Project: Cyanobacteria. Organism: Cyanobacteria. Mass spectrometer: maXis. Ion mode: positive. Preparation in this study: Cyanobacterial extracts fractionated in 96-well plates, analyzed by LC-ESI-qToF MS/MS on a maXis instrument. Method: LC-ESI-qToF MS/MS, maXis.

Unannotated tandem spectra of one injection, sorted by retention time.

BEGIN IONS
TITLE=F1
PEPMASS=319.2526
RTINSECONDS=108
116.9712 9
118.0057 11
149.0959 8
162.9720 100
163.9826 10
164.9708 5
178.9447 9
180.9819 32
182.9793 10
193.0341 7
209.9724 12
221.1154 10
239.0435 7
240.9851 49
241.9875 7
242.9865 9
258.9882 8
260.9938 8
END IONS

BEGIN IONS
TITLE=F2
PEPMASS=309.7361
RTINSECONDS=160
66.0250 56
98.0929 63
101.0058 53
153.9786 70
157.1438 85
186.0207 69
194.1668 56
235.0969 63
237.7899 65
246.1513 66
271.2135 59
271.2528 60
276.1719 54
280.1839 100
301.6965 53
303.1224 54
307.1797 55
307.2248 53
END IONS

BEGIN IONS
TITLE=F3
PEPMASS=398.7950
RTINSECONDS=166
140.0777 44
177.0847 54
195.1001 40
245.1609 100
267.9980 40
271.2135 54
273.1557 40
297.8578 40
305.1527 42
309.0815 40
326.1966 62
336.3928 41
348.7246 41
351.2153 56
364.2046 42
366.2165 64
369.2276 72
380.0983 44
END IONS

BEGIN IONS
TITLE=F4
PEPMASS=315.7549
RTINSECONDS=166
112.0869 42
116.1088 26
135.9535 27
162.9726 100
166.0914 30
170.0284 31
180.9873 29
231.1836 26
240.9864 37
245.1598 28
252.1681 53
255.8813 26
282.1933 30
286.2004 57
286.7045 31
287.1460 26
313.1924 40
314.2105 35
END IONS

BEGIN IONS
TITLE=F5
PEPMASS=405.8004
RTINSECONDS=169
127.0405 48
140.1129 45
177.0977 65
182.0838 51
238.1488 50
245.1619 90
299.1126 50
309.3001 49
310.1828 45
331.0228 48
350.2106 46
355.0926 91
376.7462 45
382.7502 67
388.7370 52
389.7535 100
403.7508 59
404.1752 48
END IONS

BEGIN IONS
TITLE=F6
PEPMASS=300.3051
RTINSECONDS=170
129.0088 66
140.1427 99
171.1228 57
183.0010 56
195.1582 52
195.8081 66
200.1296 71
201.0517 52
219.0979 80
220.1066 90
221.1140 66
240.1589 57
240.9938 100
254.8987 59
257.2491 53
263.7309 58
278.1501 61
298.2604 56
END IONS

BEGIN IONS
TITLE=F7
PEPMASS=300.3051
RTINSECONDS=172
162.9735 100
165.0569 21
209.1544 34
222.0072 41
223.9429 37
236.0990 22
237.0724 22
239.2254 21
240.9844 27
250.1675 25
257.2430 29
259.1455 22
260.1685 25
263.7297 43
279.2399 22
285.1741 24
289.6819 24
298.2326 22
END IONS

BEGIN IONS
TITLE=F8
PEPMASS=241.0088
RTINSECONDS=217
69.9848 6
107.0850 9
141.1420 5
162.9722 100
163.9770 7
164.9699 16
180.9816 12
181.9900 8
186.0531 7
191.0265 6
210.1485 8
END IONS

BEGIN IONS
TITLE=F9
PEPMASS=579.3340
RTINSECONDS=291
91.0511 26
157.0859 23
246.9574 25
322.8259 27
341.0480 31
353.2616 100
354.2692 43
394.4160 24
473.8063 25
479.2151 37
491.7165 23
499.1629 23
524.1593 23
528.4877 25
530.7778 23
537.8530 28
557.0888 23
577.2728 26
END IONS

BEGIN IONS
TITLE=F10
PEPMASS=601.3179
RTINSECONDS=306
214.9328 36
218.1454 51
241.9756 37
270.9883 100
272.9960 36
273.9900 37
288.9910 38
300.1911 42
345.0179 34
362.4026 50
473.5681 42
518.3298 44
524.0317 43
538.8643 37
541.2832 38
545.2540 35
594.7722 44
599.3267 45
END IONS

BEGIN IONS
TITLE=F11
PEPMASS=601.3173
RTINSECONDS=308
189.0182 30
190.9658 36
211.9582 36
270.9818 100
295.1914 29
326.6704 30
391.2406 32
393.2587 54
499.1720 37
509.1679 30
534.1529 33
555.0799 30
566.1108 35
568.2579 32
582.3155 36
595.5876 29
598.2521 32
599.7280 31
END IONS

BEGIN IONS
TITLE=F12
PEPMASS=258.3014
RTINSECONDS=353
130.0555 52
147.9831 53
166.1303 51
176.0077 65
178.9466 47
179.0705 51
180.9691 52
191.1949 66
203.0008 52
205.1220 51
212.9540 70
217.0833 46
219.1143 64
219.9665 53
240.2613 51
255.0646 51
256.2633 100
256.3030 90
END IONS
